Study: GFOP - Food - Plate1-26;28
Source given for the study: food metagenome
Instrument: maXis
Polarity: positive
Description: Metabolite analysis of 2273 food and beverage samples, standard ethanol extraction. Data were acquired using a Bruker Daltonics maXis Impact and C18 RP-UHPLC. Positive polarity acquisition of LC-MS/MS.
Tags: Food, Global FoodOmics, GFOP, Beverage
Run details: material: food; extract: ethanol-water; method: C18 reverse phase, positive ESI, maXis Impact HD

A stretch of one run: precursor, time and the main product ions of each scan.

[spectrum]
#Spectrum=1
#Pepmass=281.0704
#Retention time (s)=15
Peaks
- 97.027(14.7)
- 98.974(26.0)
- 104.107(59.9)
- 116.984(13.9)
- 119.015(17.7)
- 128.024(15.7)
- 143.001(16.4)
- 153.031(14.7)
- 158.996(17.3)
- 161.030(17.8)
- 177.007(13.3)
- 191.038(38.6)
- 219.015(15.0)
- 221.017(100.0)

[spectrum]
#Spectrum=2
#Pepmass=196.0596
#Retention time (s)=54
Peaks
- 65.041(3.8)
- 93.032(4.2)
- 98.060(27.5)
- 107.051(3.9)
- 111.045(18.4)
- 121.029(100.0)
- 122.035(6.1)
- 125.071(3.1)
- 135.043(11.1)
- 136.046(3.5)
- 138.066(18.2)

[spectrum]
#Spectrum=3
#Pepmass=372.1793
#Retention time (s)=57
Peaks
- 86.097(6.6)
- 104.106(21.2)
- 110.071(4.2)
- 117.054(3.6)
- 125.000(16.0)
- 127.040(4.8)
- 184.073(100.0)
- 185.075(7.3)
- 191.037(4.8)
- 229.146(5.5)
- 258.103(3.8)
- 372.179(12.5)

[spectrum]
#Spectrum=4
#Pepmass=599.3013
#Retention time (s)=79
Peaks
- 347.142(5.3)
- 365.110(14.4)
- 385.162(6.2)
- 456.209(7.3)
- 500.234(32.1)
- 501.242(7.9)
- 555.274(9.1)
- 599.303(100.0)

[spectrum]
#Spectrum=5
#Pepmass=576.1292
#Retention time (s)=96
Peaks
- 192.034(14.2)
- 210.043(29.1)
- 218.008(9.3)
- 228.055(29.1)
- 236.023(48.6)
- 254.034(100.0)
- 272.044(26.6)
- 327.102(22.0)
- 345.112(27.2)
- 371.091(11.2)
- 397.072(39.7)
- 398.074(8.6)
- 415.081(97.4)
- 416.083(27.0)

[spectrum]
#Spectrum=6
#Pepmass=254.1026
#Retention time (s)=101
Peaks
- 91.053(8.0)
- 107.052(3.2)
- 118.066(3.8)
- 119.049(23.6)
- 123.043(19.8)
- 136.074(100.0)
- 137.076(8.9)
- 147.041(6.0)
- 165.055(8.1)

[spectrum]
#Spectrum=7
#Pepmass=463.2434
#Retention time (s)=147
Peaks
- 91.055(7.7)
- 101.071(7.0)
- 119.047(6.7)
- 129.064(5.7)
- 129.101(24.5)
- 136.076(100.0)
- 137.079(13.1)
- 146.094(4.6)
- 215.139(17.3)
- 239.149(9.1)
- 292.124(4.8)
- 299.136(8.7)
- 367.209(7.3)
- 368.194(4.2)

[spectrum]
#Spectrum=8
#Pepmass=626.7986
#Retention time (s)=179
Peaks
- 240.101(3.5)
- 385.256(7.5)
- 477.991(4.4)
- 541.011(6.7)
- 542.010(4.8)
- 559.017(4.8)
- 560.018(3.9)
- 622.033(3.4)
- 623.031(56.9)
- 624.033(100.0)
- 625.034(12.2)

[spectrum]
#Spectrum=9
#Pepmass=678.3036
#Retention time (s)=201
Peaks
- 243.107(11.1)
- 258.106(15.1)
- 278.127(32.2)
- 351.129(13.8)
- 369.141(32.1)
- 438.158(12.1)
- 466.164(13.1)
- 483.181(11.6)
- 484.184(10.8)
- 488.265(100.0)
- 489.268(26.2)
- 611.247(14.3)
- 612.237(10.2)
- 616.326(19.1)

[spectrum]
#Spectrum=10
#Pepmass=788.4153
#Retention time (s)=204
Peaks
- 129.104(4.0)
- 241.127(2.8)
- 269.124(2.1)
- 375.132(1.8)
- 405.246(2.1)
- 510.286(1.8)
- 528.277(2.5)
- 631.848(1.7)
- 657.319(1.7)
- 658.316(1.7)
- 675.333(4.0)
- 771.394(4.0)
- 786.443(2.9)
- 788.415(100.0)

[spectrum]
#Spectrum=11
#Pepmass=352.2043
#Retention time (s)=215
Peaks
- 70.064(32.5)
- 84.079(100.0)
- 120.078(35.5)
- 129.099(46.9)
- 130.047(64.4)
- 147.073(53.8)
- 155.114(24.8)
- 219.111(17.6)
- 227.099(18.3)
- 231.146(45.1)
- 244.124(33.2)
- 258.157(24.8)
- 329.192(18.9)
- 347.203(33.0)

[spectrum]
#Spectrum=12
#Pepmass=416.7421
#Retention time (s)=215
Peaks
- 86.095(39.6)
- 115.085(30.0)
- 129.099(22.0)
- 130.084(21.5)
- 136.072(34.5)
- 147.109(34.4)
- 157.130(64.2)
- 198.119(26.9)
- 226.114(100.0)
- 247.103(18.1)
- 260.192(20.1)
- 264.129(26.9)
- 324.685(15.9)
- 389.175(35.5)

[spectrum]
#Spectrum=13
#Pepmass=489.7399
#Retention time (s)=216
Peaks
- 70.065(12.6)
- 136.072(15.7)
- 142.083(22.9)
- 157.098(11.0)
- 187.105(100.0)
- 188.109(10.5)
- 189.083(10.6)
- 217.076(19.7)
- 269.118(9.9)
- 295.162(9.6)
- 373.173(11.9)
- 382.695(37.3)
- 383.194(13.7)
- 470.233(9.9)

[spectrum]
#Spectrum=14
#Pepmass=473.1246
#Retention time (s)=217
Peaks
- 89.058(75.0)
- 108.041(36.5)
- 133.083(96.6)
- 136.072(50.3)
- 156.008(27.3)
- 156.074(100.0)
- 177.108(47.7)
- 216.119(26.2)
- 227.110(38.2)
- 254.098(73.9)
- 260.108(23.3)
- 311.075(78.6)
- 353.087(40.1)
- 473.126(82.1)

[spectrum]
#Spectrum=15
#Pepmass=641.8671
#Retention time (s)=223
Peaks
- 70.065(3.8)
- 147.074(23.6)
- 173.127(13.8)
- 201.121(6.8)
- 216.097(3.4)
- 216.133(3.2)
- 227.100(5.2)
- 244.127(100.0)
- 245.131(13.3)

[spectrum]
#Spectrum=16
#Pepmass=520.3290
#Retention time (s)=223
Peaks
- 87.043(4.1)
- 89.059(46.0)
- 90.063(3.8)
- 131.070(3.9)
- 133.084(100.0)
- 134.087(8.9)
- 177.111(39.4)
- 221.138(6.9)
- 283.172(3.3)
- 459.279(4.3)
- 503.305(21.6)
- 504.302(4.5)

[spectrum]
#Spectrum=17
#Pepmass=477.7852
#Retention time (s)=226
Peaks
- 84.043(37.9)
- 86.095(88.9)
- 101.069(33.9)
- 132.100(47.8)
- 143.116(68.8)
- 242.152(100.0)
- 245.182(32.4)
- 256.150(56.0)
- 300.181(30.8)
- 313.196(33.3)
- 327.210(92.7)
- 386.247(51.6)
- 412.261(32.8)
- 414.239(77.2)

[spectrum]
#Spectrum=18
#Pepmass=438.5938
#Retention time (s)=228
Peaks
- 84.080(18.4)
- 86.095(39.4)
- 129.101(80.3)
- 156.101(22.3)
- 175.117(29.0)
- 201.121(100.0)
- 214.153(11.6)
- 216.133(16.3)
- 229.154(14.6)
- 240.095(11.9)
- 258.107(18.2)
- 271.174(10.5)
- 288.200(14.8)
- 387.268(18.1)

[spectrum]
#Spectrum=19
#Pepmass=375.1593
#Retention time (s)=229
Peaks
- 110.072(11.5)
- 120.079(8.8)
- 207.121(9.1)
- 228.086(14.8)
- 229.095(40.8)
- 235.117(7.5)
- 244.096(7.5)
- 257.100(10.2)
- 273.111(7.1)
- 299.087(12.7)
- 300.092(12.9)
- 317.113(7.5)
- 360.117(27.7)
- 375.160(100.0)

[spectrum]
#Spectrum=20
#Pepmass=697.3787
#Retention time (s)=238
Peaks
- 175.120(13.2)
- 201.124(41.8)
- 229.119(16.5)
- 387.274(11.7)
- 477.793(13.0)
- 491.791(15.9)
- 534.335(19.4)
- 534.836(13.2)
- 590.877(15.1)
- 628.416(13.4)
- 648.391(100.0)
- 648.892(76.3)
- 649.394(32.4)
- 697.379(79.5)

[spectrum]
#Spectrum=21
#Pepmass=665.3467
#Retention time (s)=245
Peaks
- 120.078(11.8)
- 129.102(19.2)
- 187.107(7.0)
- 233.129(21.4)
- 233.163(7.3)
- 261.122(13.5)
- 284.140(5.2)
- 405.720(6.3)
- 406.227(6.2)
- 424.182(5.0)
- 540.008(7.6)
- 622.030(100.0)
- 623.029(12.8)
- 623.315(5.5)

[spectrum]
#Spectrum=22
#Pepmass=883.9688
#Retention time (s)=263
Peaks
- 147.075(12.4)
- 173.129(17.9)
- 201.124(58.6)
- 217.132(12.8)
- 244.129(100.0)
- 245.130(23.1)
- 300.191(70.6)
- 301.195(12.7)
- 333.065(12.6)
- 341.182(9.6)
- 463.257(13.2)
- 652.342(8.8)
- 652.846(10.6)
- 883.970(19.1)

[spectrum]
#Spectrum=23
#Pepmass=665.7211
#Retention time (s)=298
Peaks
- 70.066(11.3)
- 86.095(33.9)
- 129.103(15.0)
- 136.075(29.9)
- 227.100(13.8)
- 231.171(31.2)
- 249.157(45.5)
- 258.107(26.5)
- 277.151(12.2)
- 355.156(10.8)
- 405.210(15.0)
- 534.253(12.5)
- 622.030(100.0)
- 623.032(10.9)

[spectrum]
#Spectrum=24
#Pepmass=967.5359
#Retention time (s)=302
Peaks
- 86.097(32.8)
- 120.079(41.4)
- 136.075(100.0)
- 169.132(52.3)
- 197.128(46.5)
- 231.170(71.4)
- 258.107(35.3)
- 292.126(34.0)
- 299.206(27.7)
- 441.305(46.3)
- 730.954(27.3)
- 731.454(33.0)
- 936.499(27.6)
- 936.996(32.6)

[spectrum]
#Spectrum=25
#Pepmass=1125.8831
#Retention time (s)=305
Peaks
- 120.081(59.3)
- 136.074(98.6)
- 169.134(85.3)
- 197.127(89.3)
- 231.169(80.4)
- 258.107(46.5)
- 292.127(57.7)
- 310.213(58.7)
- 360.191(76.1)
- 421.172(65.9)
- 441.307(87.0)
- 730.951(100.0)
- 731.454(73.8)
- 1014.210(43.8)

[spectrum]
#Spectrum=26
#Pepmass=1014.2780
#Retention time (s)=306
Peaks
- 86.094(13.5)
- 120.079(24.9)
- 136.074(33.0)
- 169.135(12.5)
- 183.147(14.9)
- 187.142(13.8)
- 197.125(17.6)
- 226.114(12.0)
- 244.129(34.4)
- 340.160(13.5)
- 341.182(100.0)
- 342.182(31.8)
- 392.194(12.8)
- 583.322(15.1)

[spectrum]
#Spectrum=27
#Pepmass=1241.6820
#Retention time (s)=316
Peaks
- 441.306(74.5)
- 649.322(66.9)
- 730.952(67.0)
- 734.373(60.4)
- 807.907(54.2)
- 864.450(73.8)
- 864.951(62.3)
- 920.992(55.6)
- 921.493(61.3)
- 1131.073(68.9)
- 1131.575(87.2)
- 1132.075(60.8)
- 1151.693(75.6)
- 1241.682(100.0)

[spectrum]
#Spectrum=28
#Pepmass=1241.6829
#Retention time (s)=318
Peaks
- 441.308(100.0)
- 649.323(71.1)
- 730.952(88.3)
- 731.452(68.6)
- 734.374(71.8)
- 807.907(62.3)
- 864.452(77.8)
- 864.950(77.0)
- 920.992(63.5)
- 921.494(71.8)
- 1131.074(77.2)
- 1131.574(93.2)
- 1151.692(87.5)
- 1241.682(87.1)

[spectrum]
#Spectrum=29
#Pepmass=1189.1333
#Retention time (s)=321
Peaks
- 120.080(100.0)
- 136.076(75.3)
- 169.133(65.6)
- 197.129(60.2)
- 211.143(57.6)
- 231.170(71.6)
- 323.172(57.6)
- 395.228(79.7)
- 441.306(67.5)
- 615.873(68.3)
- 673.339(60.7)
- 730.952(83.0)
- 731.450(61.8)
- 1151.686(75.1)

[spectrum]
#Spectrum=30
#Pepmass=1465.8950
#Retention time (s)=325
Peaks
- 211.142(29.8)
- 217.133(30.2)
- 231.171(31.7)
- 245.128(30.0)
- 441.308(82.9)
- 615.872(38.1)
- 730.954(100.0)
- 731.454(78.2)
- 731.953(33.8)
- 1094.671(50.4)
- 1151.692(79.6)
- 1152.700(63.1)
- 1460.892(62.0)
- 1461.899(48.8)

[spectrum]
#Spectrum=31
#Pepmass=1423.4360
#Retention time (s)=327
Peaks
- 227.102(26.4)
- 326.169(48.9)
- 455.264(29.8)
- 583.322(100.0)
- 584.328(27.6)
- 638.352(75.1)
- 639.358(26.3)
- 707.379(35.6)
- 718.345(79.2)
- 1032.604(78.2)
- 1033.613(30.5)
- 1071.590(28.2)
- 1300.658(66.5)
- 1301.667(58.0)

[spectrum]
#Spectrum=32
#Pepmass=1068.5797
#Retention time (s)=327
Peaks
- 86.096(71.4)
- 120.080(100.0)
- 136.075(70.8)
- 169.133(74.4)
- 197.128(58.5)
- 217.133(57.3)
- 231.171(76.0)
- 245.127(45.9)
- 292.129(52.1)
- 340.161(47.4)
- 441.306(44.3)
- 583.322(43.4)
- 730.951(62.9)
- 1032.607(47.3)

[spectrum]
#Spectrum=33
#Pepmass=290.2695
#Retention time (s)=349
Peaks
- 88.076(20.8)
- 93.071(5.4)
- 97.064(7.3)
- 118.085(9.6)
- 122.083(5.4)
- 242.248(100.0)
- 243.249(15.7)
- 272.258(5.8)
- 288.276(5.3)
- 290.270(34.3)

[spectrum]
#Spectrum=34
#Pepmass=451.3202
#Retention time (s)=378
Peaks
- 133.065(37.0)
- 134.067(8.5)
- 268.263(100.0)
- 269.267(18.4)
- 451.322(3.9)

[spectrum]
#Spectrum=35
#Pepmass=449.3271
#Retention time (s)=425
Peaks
- 89.059(11.5)
- 124.082(6.3)
- 133.085(23.5)
- 166.088(4.3)
- 177.111(6.3)
- 446.318(100.0)
- 447.320(26.3)

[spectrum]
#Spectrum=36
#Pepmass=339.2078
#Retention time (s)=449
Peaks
- 147.118(5.4)
- 209.075(3.7)
- 227.083(100.0)
- 228.086(10.6)
- 283.145(58.5)
- 284.148(8.4)

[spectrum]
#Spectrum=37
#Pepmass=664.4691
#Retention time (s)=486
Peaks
- 133.085(6.9)
- 365.107(19.2)
- 622.033(75.2)
- 623.033(7.0)
- 664.468(100.0)

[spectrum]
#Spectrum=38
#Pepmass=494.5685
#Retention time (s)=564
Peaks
- 365.101(3.3)
- 492.554(3.8)
- 494.566(100.0)

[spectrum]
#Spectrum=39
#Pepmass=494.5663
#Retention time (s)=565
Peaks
- 365.106(10.2)
- 494.567(100.0)

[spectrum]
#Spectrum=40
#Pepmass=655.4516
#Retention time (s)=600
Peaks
- 365.099(12.4)
- 377.221(5.3)
- 505.336(5.6)
- 655.451(100.0)

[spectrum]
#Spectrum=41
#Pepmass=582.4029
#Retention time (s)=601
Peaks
- 365.107(13.9)
- 366.101(4.8)
- 558.018(13.0)
- 582.405(100.0)

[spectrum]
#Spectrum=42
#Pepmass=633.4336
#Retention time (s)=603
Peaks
- 89.060(4.2)
- 203.050(4.9)
- 365.103(37.8)
- 366.108(8.7)
- 621.421(4.8)
- 630.415(4.6)
- 633.437(100.0)

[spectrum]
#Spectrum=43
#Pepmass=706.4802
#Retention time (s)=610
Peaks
- 203.054(4.4)
- 365.105(100.0)
- 366.105(12.0)
- 367.114(3.2)
- 706.483(36.7)

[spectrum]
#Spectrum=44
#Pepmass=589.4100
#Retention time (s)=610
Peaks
- 203.056(5.1)
- 365.104(46.4)
- 475.992(6.5)
- 558.021(20.0)
- 586.046(12.7)
- 586.382(6.5)
- 587.552(10.0)
- 589.409(100.0)

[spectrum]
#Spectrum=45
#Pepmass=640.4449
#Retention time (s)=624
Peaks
- 173.159(4.0)
- 203.051(6.0)
- 365.106(6.2)
- 640.444(100.0)

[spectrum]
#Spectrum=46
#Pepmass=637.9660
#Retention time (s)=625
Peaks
- 203.051(100.0)
- 284.812(52.0)
- 365.087(91.5)
- 367.100(64.5)

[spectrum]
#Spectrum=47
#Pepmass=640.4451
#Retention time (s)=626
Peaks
- 203.054(6.3)
- 365.104(13.4)
- 640.445(100.0)

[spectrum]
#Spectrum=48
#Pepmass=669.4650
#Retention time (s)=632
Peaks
- 141.164(5.8)
- 284.824(5.4)
- 365.105(29.2)
- 366.109(5.5)
- 622.026(4.7)
- 669.466(100.0)

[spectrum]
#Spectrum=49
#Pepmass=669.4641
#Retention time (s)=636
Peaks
- 365.104(21.6)
- 371.242(4.0)
- 622.024(5.3)
- 669.463(100.0)

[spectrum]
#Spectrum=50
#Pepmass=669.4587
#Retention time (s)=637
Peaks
- 279.206(5.2)
- 365.104(17.9)
- 366.108(6.4)
- 669.466(100.0)

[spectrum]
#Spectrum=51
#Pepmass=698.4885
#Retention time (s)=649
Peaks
- 190.907(4.7)
- 203.051(10.8)
- 365.106(83.9)
- 366.107(11.5)
- 698.484(100.0)

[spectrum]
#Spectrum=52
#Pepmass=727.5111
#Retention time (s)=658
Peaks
- 365.106(18.8)
- 685.445(6.5)
- 727.501(100.0)

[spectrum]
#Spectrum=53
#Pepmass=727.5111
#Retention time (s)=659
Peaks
- 365.107(18.8)
- 727.508(100.0)

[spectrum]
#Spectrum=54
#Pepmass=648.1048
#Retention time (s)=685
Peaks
- 186.127(7.4)
- 365.107(58.1)
- 366.111(8.3)
- 648.105(100.0)

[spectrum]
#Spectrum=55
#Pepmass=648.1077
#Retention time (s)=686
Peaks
- 117.090(5.1)
- 132.989(7.1)
- 365.102(38.5)
- 467.307(6.3)
- 648.103(100.0)

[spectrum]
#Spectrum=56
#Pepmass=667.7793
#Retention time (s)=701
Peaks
- 365.105(21.1)
- 510.327(5.3)
- 621.424(6.4)
- 651.432(6.6)
- 667.789(100.0)

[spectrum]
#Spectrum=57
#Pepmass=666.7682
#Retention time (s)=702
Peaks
- 365.106(76.7)
- 438.293(16.5)
- 475.287(13.0)
- 510.323(13.4)
- 652.106(17.9)
- 663.120(26.4)
- 663.461(19.0)
- 663.769(12.5)
- 666.769(100.0)

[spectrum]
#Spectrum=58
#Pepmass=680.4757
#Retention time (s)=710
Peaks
- 135.004(18.2)
- 365.104(27.6)
- 495.268(95.9)
- 496.276(17.2)
- 551.330(100.0)
- 552.331(33.2)
- 607.386(92.2)
- 608.391(39.0)
- 663.454(76.5)
- 664.460(25.4)
- 677.406(23.0)
- 677.462(46.2)
- 678.131(16.9)
- 678.457(19.8)

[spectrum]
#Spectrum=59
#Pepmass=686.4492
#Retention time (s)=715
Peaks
- 200.118(4.1)
- 365.107(8.5)
- 394.239(4.3)
- 533.329(5.2)
- 671.785(4.8)
- 686.451(100.0)

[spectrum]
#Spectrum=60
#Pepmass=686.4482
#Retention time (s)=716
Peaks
- 132.987(10.8)
- 365.104(18.4)
- 394.245(11.9)
- 423.768(6.9)
- 452.297(7.3)
- 591.374(9.2)
- 670.774(9.6)
- 671.120(6.3)
- 683.427(7.7)
- 686.448(100.0)

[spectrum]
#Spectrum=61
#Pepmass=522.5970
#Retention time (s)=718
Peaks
- 381.332(3.3)
- 522.596(100.0)

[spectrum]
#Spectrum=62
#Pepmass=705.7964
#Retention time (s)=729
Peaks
- 87.044(5.9)
- 135.004(7.6)
- 267.041(6.2)
- 365.106(64.5)
- 366.111(7.1)
- 423.263(5.4)
- 475.294(5.2)
- 510.330(5.7)
- 649.417(5.8)
- 690.461(7.7)
- 705.800(100.0)

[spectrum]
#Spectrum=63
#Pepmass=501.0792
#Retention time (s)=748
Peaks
- 134.997(5.8)
- 267.047(5.5)
- 365.104(100.0)
- 366.104(14.2)
- 367.107(11.1)

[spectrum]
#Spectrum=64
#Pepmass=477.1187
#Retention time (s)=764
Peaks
- 132.987(6.1)
- 135.002(26.1)
- 365.103(100.0)
- 366.111(15.2)
- 474.343(4.8)

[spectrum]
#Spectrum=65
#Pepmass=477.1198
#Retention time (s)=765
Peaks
- 135.003(30.1)
- 158.965(5.3)
- 365.106(100.0)
- 366.106(20.2)
